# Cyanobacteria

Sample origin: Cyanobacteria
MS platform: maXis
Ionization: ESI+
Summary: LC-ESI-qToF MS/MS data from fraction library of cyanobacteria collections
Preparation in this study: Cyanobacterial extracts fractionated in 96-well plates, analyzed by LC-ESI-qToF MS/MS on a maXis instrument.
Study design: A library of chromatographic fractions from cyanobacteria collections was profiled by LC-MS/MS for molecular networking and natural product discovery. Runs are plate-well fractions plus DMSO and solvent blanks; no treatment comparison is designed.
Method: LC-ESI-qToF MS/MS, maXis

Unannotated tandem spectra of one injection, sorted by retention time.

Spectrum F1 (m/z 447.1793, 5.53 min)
141.0164:145 159.1142:200 173.0211:263 173.0978:140 174.1019:170 175.1432:143 177.1290:209 196.9578:143 217.1634:140 221.1222:137 277.1480:145 291.1866:176 297.1361:181 312.1136:165 327.2341:162 355.2284:211 402.2186:148 411.2431:206 412.2650:143 429.2626:999 430.2638:807 431.2638:192

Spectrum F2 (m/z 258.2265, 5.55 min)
116.9401:649 133.0973:584 134.9735:480 137.0214:597 157.0580:584 165.1621:714 177.1188:727 179.0918:519 187.1668:454 189.1649:584 207.9766:636 215.0840:506 217.9592:623 219.1005:545 236.1033:714 237.0490:558 239.2291:532 240.2718:675 241.2677:519 246.0946:610 256.2598:999 256.2981:961

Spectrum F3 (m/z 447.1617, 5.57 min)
121.0949:97 127.1621:90 155.1017:93 157.1030:91 165.0958:104 173.0196:999 173.1323:86 174.8962:90 206.1957:93 214.9470:93 273.2148:129 320.1346:93 355.2256:118 385.2391:99 390.9858:88 393.2475:93 403.1301:90 413.2667:134 426.7993:100 429.2628:109 430.2633:158 445.2361:127

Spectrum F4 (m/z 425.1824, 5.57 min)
133.0987:193 138.0623:112 145.0977:162 149.1327:116 150.1355:158 153.0539:999 154.0578:253 159.1121:145 163.1143:112 173.1288:187 185.1299:135 187.1416:160 187.9190:114 201.0904:118 205.1541:137 217.1539:345 271.2074:334 273.1494:224 273.2192:795 274.2243:143 359.7280:123 407.2534:268

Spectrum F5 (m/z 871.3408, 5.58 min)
173.0207:122 216.9236:64 217.1171:83 263.1587:65 297.2213:65 298.2218:67 300.0768:68 325.0558:62 445.2314:112 447.2491:999 448.2516:324 449.2612:76 453.2605:88 465.2579:112 510.2822:68 517.2820:65 524.0516:70 621.2386:67 788.4133:64 847.1091:64 852.3526:71 868.5143:86

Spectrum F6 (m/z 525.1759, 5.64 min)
101.0022:34 173.0190:50 189.1644:34 235.0614:29 325.2681:30 341.1453:30 367.1316:33 429.3036:34 440.1582:40 447.2485:999 448.2537:136 449.3027:32 474.7475:31 481.2901:753 481.3665:35 482.2955:191 483.2417:43 483.2949:68 511.3107:29 522.3311:34 523.2703:32 523.3124:59

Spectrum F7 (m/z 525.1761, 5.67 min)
173.0227:180 181.0625:105 187.0553:97 223.1394:117 235.0589:127 257.2309:105 297.2264:89 327.9644:95 441.2956:99 447.2505:382 448.2522:101 481.2926:999 482.2942:235 483.2993:142 486.2810:91 495.2292:105 500.2989:99 506.2403:105 509.2084:105 509.2668:127 522.2897:101 523.2737:95

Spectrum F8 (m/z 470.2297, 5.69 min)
109.0976:175 133.1021:147 181.0493:193 187.1445:191 205.1628:133 273.2227:269 374.1314:147 377.2435:143 378.2494:152 379.2651:138 380.2682:193 395.2520:154 411.2586:150 423.2468:352 425.2560:226 437.2665:179 441.2621:999 442.2654:656 445.5446:159 453.2498:156 467.2737:421 468.2878:154

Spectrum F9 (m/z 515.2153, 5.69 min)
165.1214:290 231.0979:290 272.0974:317 273.1783:257 275.2424:284 301.1154:351 309.0219:284 370.8978:257 391.1475:263 418.9475:371 436.2500:324 443.2795:351 447.7187:378 477.2932:250 483.2673:270 485.1895:277 494.7294:277 497.3174:324 501.2265:459 512.2667:284 513.2857:999 513.4383:270

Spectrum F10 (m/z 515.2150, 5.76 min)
135.1158:78 143.0871:71 187.1483:71 201.1749:77 207.0222:74 228.1066:89 239.0814:79 284.0111:84 316.2690:85 366.1493:84 393.1407:79 415.3868:71 441.1281:73 451.2828:101 452.2813:79 467.2217:105 472.2596:73 477.2552:116 489.8767:89 494.2552:68 495.2566:68 513.2830:999

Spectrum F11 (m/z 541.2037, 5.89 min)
139.0363:815 163.1453:473 201.1661:517 270.1301:517 273.2168:482 324.0584:456 414.4619:473 451.2740:789 465.3174:456 469.7964:473 474.2188:535 495.2618:579 496.2677:675 497.2710:999 497.7552:500 499.3413:526 501.3219:473 510.2899:570 511.2678:947 512.2748:561 516.9549:473 539.2979:640

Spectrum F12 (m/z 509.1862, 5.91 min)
159.1143:148 169.0977:109 218.0647:101 239.2355:156 254.1376:105 255.1632:109 270.2487:103 331.2829:123 339.2837:205 354.1337:113 371.1583:152 427.1892:107 444.2760:107 447.2501:189 450.2220:103 465.2940:999 466.2982:402 467.2450:107 474.2864:211 475.2991:174 494.1309:105 507.2957:306
